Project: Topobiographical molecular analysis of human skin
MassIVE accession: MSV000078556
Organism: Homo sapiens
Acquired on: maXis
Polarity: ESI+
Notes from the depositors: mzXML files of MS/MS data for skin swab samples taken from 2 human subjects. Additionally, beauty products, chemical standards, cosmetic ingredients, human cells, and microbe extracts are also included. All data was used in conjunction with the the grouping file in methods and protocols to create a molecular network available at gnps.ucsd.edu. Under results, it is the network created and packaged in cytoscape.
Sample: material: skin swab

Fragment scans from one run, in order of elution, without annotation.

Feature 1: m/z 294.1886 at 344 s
98.982|0.35; 109.099|0.35; 112.035|1.00; 127.080|0.37
130.064|0.35; 139.036|0.43; 147.119|0.33; 159.115|0.32
161.132|0.63; 173.131|0.37; 179.097|0.44; 197.115|0.43
198.021|0.33; 202.112|0.32; 209.070|0.49; 219.209|0.32
231.169|0.35; 238.226|0.35; 241.088|0.38; 249.106|0.38
251.200|0.32; 252.159|0.32; 265.218|0.35; 269.100|0.32
276.155|0.32; 277.212|0.90; 278.215|0.32; 280.124|0.32

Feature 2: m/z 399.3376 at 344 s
95.084|0.01; 109.100|0.02; 135.070|0.01; 139.069|0.01
199.068|0.01; 265.182|0.01; 296.293|1.00; 296.351|0.01
297.295|0.18; 298.298|0.04; 299.296|0.01; 309.122|0.01
328.179|0.01; 361.273|0.01

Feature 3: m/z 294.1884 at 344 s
91.057|0.49; 95.079|0.54; 105.070|0.64; 109.100|1.00
112.036|0.54; 121.101|0.51; 125.095|0.56; 127.111|0.54
134.102|0.62; 139.076|0.54; 141.089|0.49; 145.100|0.51
150.136|0.54; 153.027|0.69; 155.105|0.49; 161.127|0.54
167.094|0.49; 193.091|0.67; 193.122|0.51; 194.119|0.64
195.210|0.62; 209.116|0.49; 209.148|0.49; 219.138|0.54
261.179|0.59; 275.126|0.51; 277.137|0.51; 277.203|0.56

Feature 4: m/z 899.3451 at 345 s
105.072|0.51; 117.071|0.51; 131.086|1.00; 141.066|0.73
147.075|0.51; 157.100|0.86; 159.115|0.65; 167.080|0.73
183.112|0.65; 185.095|0.53; 193.097|0.73; 194.112|0.61
207.119|0.69; 208.120|0.73; 210.134|0.61; 277.190|0.94
337.217|0.90; 352.682|0.55; 419.220|0.76; 539.266|0.92
599.292|0.73; 654.246|0.51; 659.302|0.94; 719.323|0.51
739.887|0.57; 895.419|0.67; 896.520|0.57; 897.363|0.63

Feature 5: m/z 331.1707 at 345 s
105.032|0.25; 106.039|0.04; 107.039|0.04; 109.102|0.05
111.040|0.04; 149.058|1.00; 150.061|0.16; 150.185|0.05
158.076|0.05; 183.066|0.04; 205.193|0.05; 211.166|0.05
218.121|0.04; 221.156|0.05; 239.107|0.04; 257.255|0.05
258.145|0.04; 277.084|0.04; 277.150|0.04; 283.157|0.04
288.035|0.04; 289.149|0.04; 295.250|0.04; 303.191|0.04
311.174|0.04; 313.225|0.04; 322.112|0.04; 329.180|0.04

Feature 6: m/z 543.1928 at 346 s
119.082|0.25; 125.093|0.40; 149.096|0.27; 169.093|0.25
177.089|0.50; 201.113|0.33; 202.122|0.25; 209.152|0.36
211.134|0.26; 224.131|0.22; 261.109|0.25; 277.094|0.23
293.146|0.25; 303.194|0.25; 337.093|0.31; 341.228|0.23
365.274|0.26; 369.218|0.25; 380.186|0.24; 454.966|0.25
480.482|0.48; 481.669|0.24; 498.501|1.00; 507.352|0.25
511.195|0.25; 532.260|0.23; 538.281|0.23; 541.310|0.28

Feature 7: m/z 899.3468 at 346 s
97.104|0.70; 105.066|0.65; 121.061|0.65; 143.107|0.60
147.112|0.68; 169.094|0.78; 182.121|0.65; 185.119|0.68
267.128|0.63; 277.191|0.85; 283.143|0.68; 303.194|0.63
320.142|0.57; 337.213|0.60; 406.999|0.63; 479.243|1.00
531.357|0.60; 659.307|0.73; 675.469|0.65; 678.363|0.60
730.695|0.57; 767.846|0.60; 818.372|0.85; 819.390|0.57
841.580|0.57; 867.295|0.57; 892.946|0.60; 895.464|0.73

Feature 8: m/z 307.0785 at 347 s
93.067|0.06; 105.030|0.16; 109.028|0.08; 109.062|0.06
111.073|0.07; 113.058|0.07; 129.066|0.06; 153.090|0.23
155.058|0.06; 163.072|0.71; 164.078|0.09; 165.091|0.17
171.099|0.10; 177.155|0.08; 185.132|0.09; 193.120|0.14
227.028|0.07; 231.048|0.06; 241.121|0.10; 245.189|0.12
251.046|0.11; 263.199|0.09; 264.203|0.06; 268.129|0.07
281.096|0.06; 291.193|1.00; 292.198|0.17; 302.105|0.06

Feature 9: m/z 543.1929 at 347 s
97.066|0.08; 105.031|0.15; 150.966|0.09; 153.118|0.08
169.084|0.09; 169.126|0.09; 208.961|0.09; 211.133|0.08
211.169|0.09; 229.145|0.09; 233.076|0.16; 250.221|0.09
261.108|1.00; 261.153|0.09; 272.214|0.09; 279.203|0.09
297.931|0.09; 335.206|0.09; 344.209|0.09; 386.191|0.10
402.192|0.10; 433.488|0.09; 498.488|0.19; 498.997|0.19
507.995|0.09; 528.990|0.09; 540.191|0.12; 541.304|0.11

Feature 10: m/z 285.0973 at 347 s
98.982|0.05; 105.032|0.53; 106.034|0.04; 107.080|0.05
119.083|0.04; 125.093|0.05; 125.139|0.04; 135.043|0.05
137.130|0.04; 141.088|0.04; 141.126|0.04; 150.097|0.05
151.073|0.04; 163.073|1.00; 163.211|0.05; 164.075|0.16
171.060|0.04; 174.984|0.05; 205.200|0.05; 206.109|0.04
207.209|0.05; 229.070|0.05; 242.046|0.04; 258.135|0.05
269.035|0.04; 283.160|0.04; 283.183|0.05; 283.210|0.04

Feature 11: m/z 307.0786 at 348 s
105.032|0.29; 107.081|0.09; 109.025|0.25; 145.100|0.07
147.114|0.10; 153.088|0.11; 155.103|0.07; 157.100|0.07
159.916|0.07; 163.073|1.00; 164.076|0.22; 165.088|0.18
166.099|0.08; 171.095|0.08; 205.147|0.08; 219.135|0.09
220.134|0.08; 226.055|0.08; 235.133|0.08; 245.184|0.13
249.065|0.13; 257.140|0.07; 258.282|0.08; 263.204|0.10
273.179|0.10; 291.191|0.50; 292.194|0.15; 305.188|0.08

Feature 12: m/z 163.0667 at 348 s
105.033|1.00; 106.036|0.04; 119.046|0.04; 157.060|0.05
161.132|0.04

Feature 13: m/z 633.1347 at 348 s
105.032|0.03; 163.073|0.04; 307.092|1.00; 308.095|0.19
309.099|0.02; 349.058|0.43; 350.060|0.10; 351.062|0.02
365.134|0.02; 367.068|0.02

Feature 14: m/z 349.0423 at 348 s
105.029|0.22; 118.046|0.22; 125.090|0.22; 145.112|0.22
163.072|0.30; 167.100|0.21; 183.134|0.21; 185.095|0.26
201.127|0.21; 202.132|0.21; 223.061|0.23; 224.015|0.22
231.036|0.23; 296.091|0.21; 303.122|0.24; 307.091|1.00
308.099|0.24; 309.108|0.23; 311.150|0.19; 329.079|0.34
329.274|0.21; 330.098|0.19; 342.073|0.26; 347.223|0.24
347.330|0.23

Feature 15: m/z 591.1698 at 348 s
98.981|0.05; 105.034|0.08; 121.100|0.04; 139.114|0.04
163.075|0.05; 177.107|0.05; 185.127|0.05; 249.143|0.06
261.108|0.35; 262.111|0.12; 263.120|0.09; 265.136|0.07
267.160|0.07; 305.146|0.05; 307.091|1.00; 308.094|0.30
309.097|0.05; 335.210|0.05; 368.210|0.05; 378.202|0.05
407.292|0.05; 415.320|0.05; 428.214|0.05; 447.251|0.05
547.928|0.05; 571.359|0.06; 589.262|0.05; 589.401|0.12

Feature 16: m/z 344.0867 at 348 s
105.032|0.04; 152.060|0.13; 153.067|0.03; 163.073|0.09
164.075|0.01; 168.054|0.03; 169.062|0.01; 215.024|0.04
227.082|0.01; 228.091|0.03; 229.098|0.02; 233.035|0.04
251.046|0.03; 327.076|1.00; 328.080|0.19; 329.081|0.01

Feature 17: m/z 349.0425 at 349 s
150.051|0.48; 153.066|0.45; 163.070|1.00; 163.107|0.50
171.031|0.60; 201.039|0.55; 205.096|0.55; 225.153|0.60
229.087|0.48; 249.134|0.48; 274.094|0.45; 278.021|0.50
283.147|0.50; 285.013|0.50; 289.129|0.45; 301.141|0.55
307.094|0.83; 308.074|0.48; 309.125|0.55; 317.295|0.57
329.076|0.71; 330.092|0.50; 331.087|0.50; 332.137|0.50
345.653|0.45; 347.241|0.45

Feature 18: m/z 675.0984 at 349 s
105.029|0.02; 117.067|0.02; 125.093|0.02; 163.073|0.02
209.160|0.02; 213.117|0.02; 229.094|0.03; 245.071|0.03
252.048|0.03; 327.075|0.10; 328.079|0.09; 337.101|0.06
348.229|0.03; 349.057|1.00; 349.158|0.03; 349.226|0.06
350.061|0.23; 351.068|0.03; 365.133|0.13; 367.071|0.06
368.068|0.05; 390.083|0.02; 429.189|0.02; 511.320|0.02
565.954|0.02; 639.414|0.03; 657.430|0.03; 658.434|0.02

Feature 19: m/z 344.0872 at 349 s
105.031|0.13; 106.035|0.03; 121.028|0.02; 149.062|0.02
152.058|0.14; 152.833|0.01; 153.068|0.07; 154.070|0.02
155.060|0.01; 163.073|0.32; 164.076|0.05; 168.054|0.04
169.060|0.02; 181.103|0.01; 193.033|0.02; 202.080|0.02
215.022|0.05; 227.081|0.03; 228.091|0.01; 229.103|0.01
233.033|0.07; 235.200|0.01; 251.045|0.05; 275.082|0.01
327.076|1.00; 327.170|0.01; 328.080|0.28; 329.080|0.05

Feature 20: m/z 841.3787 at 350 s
111.042|1.00; 115.075|0.36; 129.055|0.39; 130.064|0.39
139.107|0.36; 201.110|0.58; 202.118|0.49; 219.135|0.37
227.166|0.37; 230.082|0.37; 235.142|0.42; 237.165|0.34
267.085|0.37; 328.214|0.36; 369.146|0.52; 411.266|0.48
435.012|0.45; 479.259|0.37; 495.253|0.54; 538.494|0.51
569.257|0.55; 623.299|0.40; 623.608|0.36; 695.368|0.45
723.314|0.39; 802.427|0.45; 837.469|0.69; 838.537|0.39

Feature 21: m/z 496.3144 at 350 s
97.062|0.21; 104.106|0.84; 105.035|0.20; 105.068|0.23
107.045|0.22; 123.084|0.20; 124.997|0.33; 166.058|0.20
175.098|0.26; 184.073|1.00; 185.078|0.30; 191.140|0.21
206.123|0.19; 229.051|0.19; 257.079|0.31; 283.277|0.28
306.165|0.24; 347.218|0.19; 350.188|0.19; 361.208|0.22
369.088|0.21; 381.257|0.22; 403.325|0.19; 423.680|0.22
449.284|0.20; 451.272|0.26; 463.312|0.20; 478.332|0.26

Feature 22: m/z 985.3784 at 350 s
117.070|0.71; 119.082|0.80; 129.069|0.55; 147.116|0.45
171.116|0.71; 175.112|0.54; 196.120|0.71; 206.106|0.71
217.087|0.63; 221.129|1.00; 223.153|0.52; 247.144|0.57
296.248|0.45; 303.204|0.82; 321.214|0.45; 343.137|0.48
344.184|0.45; 363.230|0.98; 505.247|0.61; 565.273|0.66
625.301|0.82; 671.436|0.48; 672.439|0.45; 685.315|0.89
745.336|0.80; 746.344|0.45; 833.444|0.46; 981.469|0.59

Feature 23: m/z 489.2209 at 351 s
93.071|0.51; 105.068|0.59; 115.067|0.63; 115.962|0.56
125.095|0.71; 127.077|0.51; 135.114|0.59; 143.110|0.61
153.086|0.51; 182.972|0.51; 215.142|0.51; 215.171|0.71
225.174|0.63; 233.150|0.51; 261.189|0.90; 265.169|0.56
283.170|0.66; 295.049|0.73; 317.170|0.54; 324.160|0.54
348.654|0.51; 373.662|0.54; 377.071|0.59; 402.125|0.61
424.290|0.54; 446.201|0.51; 455.349|1.00; 471.297|0.51

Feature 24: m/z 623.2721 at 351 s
105.068|0.66; 107.085|0.60; 115.005|0.63; 123.977|0.66
132.113|0.63; 155.105|0.86; 161.092|0.66; 163.104|1.00
171.011|0.77; 221.174|0.63; 233.150|0.74; 236.168|0.71
261.034|0.66; 277.210|0.63; 309.223|0.63; 331.149|0.83
337.107|1.00; 338.105|0.71; 402.208|0.80; 415.697|0.63
449.095|0.74; 462.373|0.71; 463.320|0.63; 591.348|0.69
603.324|0.63; 616.795|0.66; 619.346|0.71; 619.771|0.69

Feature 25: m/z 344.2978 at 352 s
91.053|0.06; 100.037|0.04; 105.032|0.39; 106.035|0.13
107.089|0.05; 152.061|0.05; 163.074|1.00; 164.077|0.09
167.136|0.04; 168.052|0.05; 173.016|0.04; 198.032|0.05
209.131|0.05; 213.080|0.04; 214.994|0.04; 227.091|0.04
235.057|0.04; 240.226|0.07; 255.135|0.04; 261.909|0.04
271.162|0.04; 283.259|0.08; 327.076|0.12; 328.090|0.04
328.124|0.04; 337.207|0.04; 342.349|0.05

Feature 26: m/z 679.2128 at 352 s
124.083|0.04; 127.109|0.04; 143.086|0.05; 149.059|0.04
167.085|0.05; 171.112|0.04; 201.130|0.05; 206.100|0.04
222.234|0.04; 227.132|0.04; 262.095|0.04; 265.104|0.04
276.136|0.04; 286.229|0.05; 312.160|0.05; 337.102|0.59
337.171|0.04; 338.108|0.15; 351.209|0.04; 365.133|1.00
365.210|0.04; 366.137|0.26; 366.194|0.05; 390.147|0.04
411.706|0.04; 469.206|0.04; 619.332|0.05; 676.373|0.05

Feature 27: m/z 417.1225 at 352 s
136.084|0.86; 145.062|0.83; 145.964|0.66; 151.112|0.97
173.084|0.72; 176.147|0.93; 177.040|0.86; 201.166|0.93
245.074|0.97; 277.177|0.83; 279.067|0.66; 316.124|0.97
317.140|0.83; 329.153|0.45; 330.104|0.79; 353.197|0.72
399.231|0.83; 401.215|0.93; 402.715|0.79; 415.097|1.00

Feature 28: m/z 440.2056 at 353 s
77.085|0.06; 101.059|0.11; 105.032|0.20; 143.038|0.06
145.026|0.05; 167.195|0.05; 173.097|0.11; 177.089|1.00
178.092|0.19; 179.091|0.06; 187.023|0.06; 197.009|0.07
197.123|0.06; 199.093|0.07; 239.151|0.06; 269.084|0.06
301.160|0.44; 302.172|0.07; 318.160|0.06; 356.196|0.06
371.226|0.06; 377.207|0.06; 382.184|0.07; 405.300|0.06
423.206|0.06; 423.275|0.06; 425.199|0.05; 437.238|0.05

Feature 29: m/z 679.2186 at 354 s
135.112|0.02; 218.136|0.02; 227.142|0.02; 228.970|0.02
306.144|0.02; 331.272|0.02; 335.185|0.03; 337.102|1.00
337.196|0.02; 338.106|0.14; 339.107|0.04; 351.701|0.02
357.297|0.02; 362.125|0.01; 362.237|0.02; 365.133|0.69
365.187|0.02; 366.136|0.16; 367.139|0.03; 402.144|0.02
435.095|0.01; 441.714|0.02; 444.105|0.01; 499.370|0.01
505.546|0.02; 508.217|0.02; 660.332|0.02; 677.333|0.03

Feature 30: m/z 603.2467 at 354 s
98.062|0.05; 105.031|0.10; 105.068|0.05; 133.079|0.05
151.110|0.04; 192.136|0.05; 259.091|0.04; 259.152|0.04
261.107|1.00; 262.114|0.16; 263.081|0.04; 285.208|0.04
317.047|0.04; 322.173|0.04; 348.101|0.04; 351.212|0.05
356.688|0.06; 365.134|0.86; 366.137|0.33; 367.134|0.04
377.187|0.07; 433.206|0.05; 444.097|0.05; 448.749|0.04
547.309|0.05; 573.251|0.05; 600.837|0.05; 601.373|0.09

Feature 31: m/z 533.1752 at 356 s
105.031|0.30; 151.107|0.05; 152.884|0.04; 160.986|0.04
163.075|0.14; 177.082|0.04; 217.140|0.06; 341.068|0.09
344.220|0.05; 359.074|0.08; 360.185|0.05; 362.126|1.00
362.297|0.05; 363.131|0.08; 399.112|0.05; 441.017|0.05
497.333|0.05; 503.134|0.32; 504.130|0.26; 505.137|0.05
505.761|0.05; 507.124|0.06; 510.004|0.05; 517.312|0.05
521.138|0.05; 522.147|0.05; 530.347|0.05; 531.364|0.17

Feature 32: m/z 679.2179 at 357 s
104.970|0.01; 105.032|0.01; 135.084|0.01; 137.059|0.01
149.074|0.01; 163.068|0.02; 173.094|0.02; 237.042|0.01
244.306|0.01; 291.165|0.01; 308.179|0.01; 333.196|0.01
337.102|1.00; 338.105|0.20; 338.161|0.01; 339.110|0.03
343.140|0.02; 365.133|0.61; 366.137|0.17; 367.138|0.03
388.044|0.01; 471.231|0.01; 571.308|0.01; 618.311|0.01
663.416|0.01; 676.404|0.01; 677.289|0.01; 677.391|0.01

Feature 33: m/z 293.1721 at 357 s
93.033|0.05; 98.982|0.29; 105.035|0.09; 109.065|0.08
109.096|0.05; 111.042|0.08; 115.024|0.06; 127.037|0.06
141.133|0.05; 153.029|1.00; 154.032|0.10; 167.007|0.06
175.981|0.05; 177.877|0.06; 179.104|0.06; 181.082|0.04
187.110|0.06; 194.034|0.05; 195.094|0.06; 203.102|0.05
245.198|0.07; 266.247|0.05; 270.027|0.08; 274.185|0.04
275.189|0.04; 291.189|0.13; 293.172|0.07

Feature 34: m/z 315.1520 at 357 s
105.031|0.24; 106.034|0.05; 118.920|0.04; 132.083|0.05
135.086|0.04; 149.058|1.00; 150.060|0.10; 164.075|0.04
167.141|0.04; 175.010|0.08; 175.072|0.04; 177.091|0.07
179.093|0.05; 195.135|0.05; 209.985|0.04; 255.224|0.05
267.127|0.04; 272.145|0.04; 277.221|0.07; 304.188|0.04
313.166|0.08

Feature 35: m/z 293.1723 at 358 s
98.983|0.14; 109.062|0.04; 110.973|0.04; 111.041|0.07
134.106|0.04; 145.100|0.04; 147.063|0.04; 149.018|0.04
153.030|1.00; 154.032|0.04; 163.036|0.04; 176.084|0.05
179.101|0.04; 195.046|0.05; 195.102|0.04; 200.113|0.04
202.120|0.06; 207.134|0.07; 215.151|0.04; 218.153|0.04
225.222|0.04; 239.052|0.04; 241.183|0.04; 245.180|0.04
249.046|0.04; 273.169|0.05; 277.212|0.06; 291.189|0.04

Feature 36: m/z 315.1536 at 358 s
91.049|0.03; 102.093|0.04; 105.032|0.35; 149.058|1.00
150.061|0.10; 159.132|0.03; 160.075|0.04; 175.013|0.08
177.085|0.03; 177.154|0.04; 186.026|0.04; 186.091|0.03
211.059|0.04; 249.058|0.04; 253.084|0.04; 261.256|0.03
277.211|0.04; 279.207|0.03; 282.194|0.04; 297.229|0.03
313.164|0.05; 313.212|0.03

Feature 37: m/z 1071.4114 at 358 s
130.073|0.41; 195.112|0.99; 210.133|0.39; 219.118|0.48
221.126|0.48; 223.144|0.37; 231.121|0.39; 246.139|0.41
248.147|0.38; 260.153|0.54; 260.241|0.46; 273.167|0.45
365.129|0.54; 389.256|0.58; 449.266|0.45; 526.282|0.35
575.138|0.38; 651.310|0.51; 712.346|0.39; 771.347|0.82
831.376|0.52; 832.374|0.41; 833.380|0.39; 891.394|0.44
951.428|0.48; 953.436|0.48; 1035.495|0.38; 1067.515|1.00

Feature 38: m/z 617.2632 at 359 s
111.046|0.45; 123.041|0.43; 135.115|0.51; 157.107|0.42
177.094|0.42; 181.081|0.51; 259.174|0.57; 263.165|0.55
289.139|0.42; 299.188|0.66; 305.174|0.42; 316.188|0.42
319.218|0.77; 321.104|0.79; 337.103|0.53; 361.231|0.47
379.242|0.58; 387.113|0.45; 411.693|0.42; 520.710|0.42
543.140|0.45; 579.361|0.64; 582.581|0.49; 585.842|0.74
599.420|0.43; 606.327|0.42; 615.334|0.55; 615.416|1.00

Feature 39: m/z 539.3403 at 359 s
135.114|0.27; 149.091|0.33; 177.107|0.45; 196.123|0.28
210.107|0.30; 233.191|0.39; 278.215|0.28; 287.185|0.35
337.099|0.34; 363.195|0.39; 369.191|0.30; 386.222|0.29
390.673|0.28; 479.237|0.28; 490.008|0.30; 503.376|0.42
505.338|0.34; 507.479|0.29; 510.000|0.74; 521.292|0.52
525.328|0.46; 530.849|0.83; 530.917|0.33; 531.353|1.00
533.318|0.92; 534.317|0.28; 537.207|0.76; 537.320|0.40

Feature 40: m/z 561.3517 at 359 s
102.067|0.31; 103.075|0.35; 107.085|0.31; 109.102|0.33
123.079|0.32; 127.109|0.32; 144.096|0.31; 188.096|0.31
212.146|0.35; 231.184|0.32; 235.069|0.32; 267.152|0.32
275.131|0.32; 313.098|0.36; 337.104|0.44; 353.171|0.40
365.130|0.64; 407.190|0.35; 497.286|0.35; 529.315|0.33
542.367|0.35; 552.241|0.36; 552.804|0.35; 552.855|0.47
553.369|0.52; 558.330|1.00; 559.340|0.89; 559.416|0.43

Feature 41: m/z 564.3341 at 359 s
105.031|0.25; 132.079|0.08; 143.105|0.08; 149.059|1.00
151.073|0.08; 163.031|0.08; 183.097|0.08; 193.085|0.13
233.181|0.09; 291.192|0.08; 341.100|0.64; 355.151|0.12
392.215|0.08; 441.735|0.09; 495.260|0.19; 499.285|0.09
507.372|0.08; 508.371|0.10; 519.336|0.08; 543.384|0.08
545.390|0.15; 551.183|0.10; 552.862|0.12; 560.429|0.08
561.331|0.10; 561.379|0.18; 561.883|0.17; 562.383|0.18

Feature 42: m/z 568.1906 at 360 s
105.032|0.25; 106.034|0.04; 107.039|0.02; 117.957|0.01
120.936|0.01; 125.064|0.01; 149.058|1.00; 150.061|0.10
185.152|0.01; 193.025|0.02; 193.047|0.01; 193.084|0.44
194.088|0.05; 194.156|0.01; 225.148|0.01; 237.156|0.01
296.060|0.01; 306.158|0.01; 322.123|0.01; 327.195|0.02
341.100|0.62; 342.105|0.09; 343.100|0.02; 385.130|0.02
386.128|0.01; 551.193|0.02; 565.285|0.02; 566.343|0.02

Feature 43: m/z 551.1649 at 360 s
105.032|0.36; 106.037|0.06; 118.085|0.03; 149.058|1.00
150.063|0.14; 151.065|0.04; 151.142|0.03; 184.166|0.02
193.084|0.47; 193.160|0.03; 194.087|0.08; 197.040|0.03
206.083|0.02; 223.067|0.02; 251.080|0.03; 261.106|0.03
280.160|0.03; 299.264|0.03; 341.101|0.13; 342.100|0.05
352.143|0.03; 385.126|0.03; 519.338|0.03; 519.807|0.03
536.991|0.03; 541.386|0.03; 541.820|0.03; 549.318|0.06

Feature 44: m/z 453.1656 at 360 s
105.031|0.23; 106.036|0.05; 115.074|0.35; 116.075|0.04
121.062|0.05; 123.044|0.05; 133.086|0.03; 135.080|0.03
144.072|0.03; 146.096|0.03; 165.087|0.06; 166.085|0.03
177.089|1.00; 178.093|0.13; 188.096|0.05; 199.122|0.03
209.115|0.03; 235.072|0.03; 265.162|0.04; 272.155|0.03
277.215|0.05; 315.179|0.22; 316.182|0.06; 377.195|0.14
378.194|0.08; 417.305|0.03; 437.220|0.05; 451.229|0.05

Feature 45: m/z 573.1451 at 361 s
125.095|0.20; 127.109|0.21; 149.057|0.22; 149.098|0.21
171.109|0.21; 177.122|0.23; 200.150|0.21; 211.122|0.20
213.111|0.20; 224.122|0.19; 261.107|0.21; 273.032|0.20
337.099|0.58; 338.104|0.20; 343.093|0.20; 365.138|1.00
366.136|0.37; 381.221|0.24; 383.219|0.24; 409.212|0.25
437.250|0.25; 450.474|0.28; 455.174|0.21; 485.306|0.22
493.271|0.22; 511.124|0.23; 553.326|0.27; 554.331|0.24

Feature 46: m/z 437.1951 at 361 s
105.032|0.20; 106.037|0.02; 111.044|0.02; 115.074|0.24
121.059|0.04; 133.085|0.02; 177.089|1.00; 178.092|0.12
183.099|0.02; 190.119|0.02; 197.079|0.02; 209.108|0.02
227.127|0.02; 233.128|0.02; 239.172|0.02; 258.081|0.02
282.171|0.02; 285.171|0.02; 303.180|0.02; 315.179|0.19
316.184|0.05; 317.189|0.02; 321.174|0.02; 336.974|0.02
377.189|0.14; 407.669|0.02; 414.749|0.02; 434.250|0.03

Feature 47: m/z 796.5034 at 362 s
92.054|0.50; 110.066|0.44; 118.076|0.71; 127.071|0.44
139.076|0.44; 155.107|0.50; 173.073|0.46; 175.098|0.46
177.127|0.56; 221.137|0.50; 233.187|0.62; 265.078|0.50
277.208|0.58; 278.214|0.48; 283.083|0.44; 338.157|0.65
410.202|0.48; 429.210|0.44; 452.306|0.44; 455.284|0.44
471.267|0.44; 511.140|0.46; 527.254|0.48; 572.600|0.71
700.420|0.48; 759.265|0.56; 775.405|0.46; 779.515|1.00

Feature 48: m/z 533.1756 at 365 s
105.032|0.15; 106.034|0.01; 160.989|0.01; 163.074|0.10
164.079|0.01; 178.998|0.02; 197.008|0.02; 295.085|0.01
301.108|0.02; 323.056|0.02; 341.064|0.02; 359.079|0.01
362.126|1.00; 363.128|0.15; 364.123|0.03; 381.098|0.10
382.102|0.03; 399.110|0.10; 400.115|0.03; 503.136|0.19
504.141|0.05; 521.145|0.03

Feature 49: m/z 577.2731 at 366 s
101.057|0.05; 105.032|0.31; 106.035|0.03; 107.043|0.02
109.025|0.03; 111.041|0.07; 119.085|0.03; 123.042|0.04
147.075|0.04; 165.092|0.04; 177.090|1.00; 177.888|0.03
178.093|0.16; 183.097|0.06; 189.054|0.02; 197.115|0.03
201.106|0.04; 202.109|0.02; 255.158|0.03; 312.160|0.03
317.127|0.03; 365.138|0.06; 365.212|0.03; 377.193|0.14
378.198|0.09; 401.218|0.03; 487.235|0.03; 559.396|0.03

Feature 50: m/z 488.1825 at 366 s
105.032|0.08; 106.034|0.02; 111.041|0.01; 123.041|0.02
163.074|0.02; 177.090|0.11; 201.110|0.01; 226.083|0.03
229.086|0.02; 235.089|0.02; 241.074|0.02; 257.069|0.09
273.173|0.01; 275.078|0.12; 281.096|0.04; 293.086|0.02
317.131|1.00; 318.132|0.11; 319.126|0.02; 329.126|0.03
361.097|0.02; 367.102|0.02; 379.107|0.02; 385.116|0.05
439.169|0.02; 457.172|0.25; 458.178|0.04; 459.188|0.02

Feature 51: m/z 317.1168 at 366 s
105.031|0.60; 106.037|0.12; 111.044|0.06; 123.042|0.10
128.086|0.10; 129.018|0.10; 141.022|0.06; 149.058|1.00
150.060|0.20; 157.025|0.06; 166.048|0.06; 169.015|0.06
177.091|0.27; 178.088|0.06; 178.998|0.06; 185.011|0.08
185.080|0.06; 201.110|0.08; 203.022|0.19; 214.076|0.09
221.024|0.11; 241.063|0.06; 257.066|0.30; 258.069|0.09
275.077|0.37; 281.099|0.07; 293.088|0.08; 294.090|0.09
